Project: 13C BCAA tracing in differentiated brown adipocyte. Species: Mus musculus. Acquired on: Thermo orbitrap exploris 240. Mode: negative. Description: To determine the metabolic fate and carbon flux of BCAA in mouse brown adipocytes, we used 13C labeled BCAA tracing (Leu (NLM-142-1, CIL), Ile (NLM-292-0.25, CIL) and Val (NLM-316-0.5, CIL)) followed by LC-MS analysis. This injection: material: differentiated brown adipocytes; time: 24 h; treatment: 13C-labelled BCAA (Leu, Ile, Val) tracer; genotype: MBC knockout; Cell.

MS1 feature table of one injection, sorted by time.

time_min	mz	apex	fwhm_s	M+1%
2.30	99.0087	2.3e5	5	-
2.30	357.0824	2.0e5	15	-
2.30	277.0123	1.5e5	22	-
2.31	291.0666	3.9e5	12	-
2.31	198.9804	1.6e5	8	-
2.31	271.9487	1.2e5	11	-
2.31	178.0510	1.0e5	13	-
2.31	229.0715	7.5e4	14	-
2.33	407.1095	7.5e5	14	25
2.33	295.1036	3.1e5	17	-
2.34	149.0456	5.0e5	10	-
2.34	245.1144	1.4e5	18	-
2.34	381.0590	1.3e5	16	-
2.34	252.9677	7.0e4	12	-
2.36	261.0382	9.3e5	21	12
2.36	325.1507	5.6e5	19	14
2.36	185.0223	3.9e5	9	-
2.36	163.0401	3.2e5	37	-
2.36	236.9937	2.8e5	25	-
2.36	212.0413	1.7e5	8	-
2.36	228.0282	9.5e4	22	-
2.36	238.9908	8.6e4	25	-
2.37	349.1038	7.8e5	12	20
2.37	206.0072	2.2e5	14	-
2.37	328.1253	2.0e5	12	-
2.37	87.0451	1.9e5	5	-
2.37	204.0360	1.1e5	16	-
2.37	279.9867	1.1e5	20	-
2.37	329.0880	8.5e4	8	-
2.37	393.1303	6.8e4	8	-
2.37	118.9926	6.5e4	38	-
2.38	181.0004	3.0e5	36	-
2.38	298.0782	2.2e5	12	-
2.38	166.0146	1.4e5	26	-
2.38	187.0193	1.3e5	10	-
2.38	271.0825	1.1e5	9	-
2.38	219.0064	1.1e5	17	-
2.38	186.0773	1.0e5	59	-
2.40	143.9915	3.0e5	19	-
2.40	323.0541	1.2e5	14	-
2.40	181.0406	8.8e4	35	-
2.41	229.0485	8.0e4	12	-
2.41	191.0562	7.7e4	20	-
2.42	219.9897	1.8e5	10	-
2.42	151.0579	1.5e5	5	-
2.42	217.0175	1.2e5	17	-
2.42	143.0714	9.6e4	15	-
2.44	203.0326	9.7e5	15	-
2.44	205.0828	9.3e4	15	-
2.44	109.9421	6.6e4	52	-
2.45	167.9972	1.6e5	8	-
2.45	265.0475	1.6e5	10	-
2.45	116.0354	1.1e5	61	-
2.45	241.0598	1.0e5	17	-
2.45	184.0362	6.6e4	13	-
2.47	94.9808	4.7e5	9	-
2.47	119.9471	3.3e5	14	-
2.47	211.0282	2.8e5	11	-
2.47	285.0359	8.0e4	17	-
2.47	184.0431	7.9e4	10	-
2.48	217.0030	2.5e5	25	-
2.48	181.0176	1.8e5	9	-
2.48	193.0719	1.4e5	11	-
2.48	255.0472	1.4e5	16	-
2.48	219.0948	1.0e5	10	-
2.48	268.0788	9.5e4	12	-
2.48	351.2205	6.8e4	18	-
2.49	225.0981	2.3e5	12	-
2.49	97.0407	1.3e5	15	-
2.49	183.0383	9.7e4	7	-
2.49	161.9137	9.0e4	27	-
2.49	204.0360	8.8e4	3	-
2.51	268.0215	3.2e5	21	-
2.51	113.9914	2.7e5	18	-
2.51	151.0581	1.4e5	4	-
2.51	183.0395	9.2e4	6	-
2.51	135.0664	8.5e4	10	-
2.51	305.1356	7.9e4	17	-
2.52	231.0276	3.1e5	12	-
2.52	253.0931	2.5e5	14	-
2.52	90.0183	2.1e5	3	-
2.53	251.0151	7.5e4	6	-
2.55	401.2404	2.5e5	19	32
2.55	281.0879	1.0e5	4	-
2.56	165.0193	5.9e5	13	-
2.56	264.0127	4.0e5	24	13
2.56	242.1764	3.0e5	7	-
2.56	130.0137	2.6e5	25	-
2.56	270.0885	1.4e5	13	-
2.56	426.2607	1.2e5	7	-
2.56	399.0307	1.2e5	9	-
2.56	340.0104	9.9e4	9	-
2.58	203.0742	4.2e5	5	-
2.58	202.0704	3.1e5	6	-
2.58	113.9914	2.8e5	8	-
2.58	114.9948	1.4e5	32	-
2.58	315.0837	9.5e4	9	-
2.58	228.0450	7.4e4	6	-
2.58	344.0192	6.6e4	10	-
2.59	202.0723	1.1e6	6	-
2.59	131.0714	7.7e5	11	-
2.59	289.0332	6.9e5	10	18
2.59	179.9890	5.8e5	59	-
2.59	162.9400	2.0e5	52	-
2.59	182.9887	1.6e5	65	-
2.59	238.9384	1.2e5	21	-
2.59	305.0072	1.0e5	9	-
2.59	80.9652	9.5e4	35	-
2.59	348.9896	8.8e4	9	-
2.59	321.9714	8.2e4	20	-
2.59	148.9703	7.3e4	26	-
2.61	202.0868	5.8e5	11	13
2.61	322.9789	2.4e5	22	-
2.61	202.0981	2.0e5	10	-
2.61	160.9413	1.1e5	28	-
2.61	323.1979	1.1e5	9	-
2.61	332.8954	1.0e5	16	-
2.61	201.0670	1.0e5	8	-
2.61	384.0981	9.2e4	20	-
2.61	297.9585	7.2e4	22	-
2.61	374.0105	6.6e4	6	-
2.62	212.9807	9.5e5	22	10
2.62	182.9966	2.2e5	28	-
2.62	202.0927	1.6e5	12	-
2.62	316.9214	1.5e5	25	-
2.62	736.0065	1.4e5	20	-
2.62	201.0177	9.1e4	8	-
2.62	123.9021	8.3e4	8	-
2.62	243.8995	7.9e4	26	-
2.62	241.0469	7.5e4	8	-
2.64	308.0625	1.0e5	8	-
2.64	341.0405	9.9e4	12	-
2.64	356.1712	9.8e4	13	-
2.64	233.0304	9.0e4	21	-
2.64	200.0169	8.7e4	10	-
2.64	322.0466	7.4e4	14	-
2.64	259.9901	7.3e4	22	-
2.64	201.0070	6.7e4	18	-
2.65	195.9455	2.0e5	15	-
2.65	201.0709	1.9e5	9	-
2.65	364.9631	1.1e5	23	-
2.65	275.0459	9.8e4	35	-
2.65	290.9690	9.1e4	10	-
2.65	200.9455	8.4e4	15	-
2.65	283.0422	7.7e4	11	-
2.67	182.0403	6.9e5	8	-
2.67	136.0882	3.2e5	29	-
2.67	139.9825	2.5e5	21	-
2.67	285.0105	2.4e5	20	-
2.67	171.0431	2.3e5	11	-
2.67	307.9421	2.1e5	20	-
2.67	509.2887	1.9e5	22	44
2.67	207.9535	1.1e5	31	-
2.67	339.1292	1.0e5	20	-
2.67	229.9450	9.6e4	22	-
2.68	131.0714	1.0e6	21	16
2.68	222.9643	9.3e5	19	-
2.68	247.9847	6.1e5	19	-
2.68	281.9845	3.1e5	23	-
2.68	86.0249	2.7e5	26	-
2.68	163.0400	1.8e5	10	-
2.68	255.9683	1.4e5	20	-
2.68	298.9626	1.3e5	14	-
2.68	127.0168	1.0e5	9	-
2.68	289.1019	7.8e4	67	-
2.68	251.0410	6.9e4	23	-
2.70	223.0824	6.1e5	11	13
2.70	498.2897	5.3e5	15	28
2.70	87.0034	5.1e5	10	-
2.70	87.0157	3.5e5	9	-
2.70	300.9881	2.0e5	19	-
2.70	130.0137	1.8e5	12	-
2.70	86.9967	1.6e5	16	-
2.70	202.0585	1.6e5	10	-
2.70	293.0419	1.4e5	16	-
2.70	87.0212	1.3e5	16	-
2.70	87.0298	1.3e5	19	-
2.70	202.1009	1.1e5	11	-
2.70	86.9884	9.8e4	16	-
2.70	86.9667	9.4e4	12	-
2.70	204.9466	8.8e4	15	-
2.70	263.9589	8.2e4	21	-
2.70	339.9425	6.9e4	24	-
2.71	247.0896	3.4e5	25	-
2.71	231.9436	3.3e5	34	-
2.71	173.0400	1.2e5	10	-
2.71	418.0687	8.9e4	11	-
2.71	87.0393	8.9e4	10	-
2.71	280.9230	8.7e4	15	-
2.71	86.9774	8.2e4	12	-
2.71	338.0415	8.2e4	52	-
2.71	228.0450	6.9e4	11	-
2.72	195.0876	8.3e5	10	10
2.72	202.0885	3.0e5	15	22
2.72	267.0723	2.6e5	11	-
2.72	334.0952	1.6e5	26	-
2.72	357.9823	1.3e5	12	-
2.72	253.0403	1.2e5	20	-
2.72	193.0256	1.2e5	38	-
2.72	154.0371	1.1e5	41	-
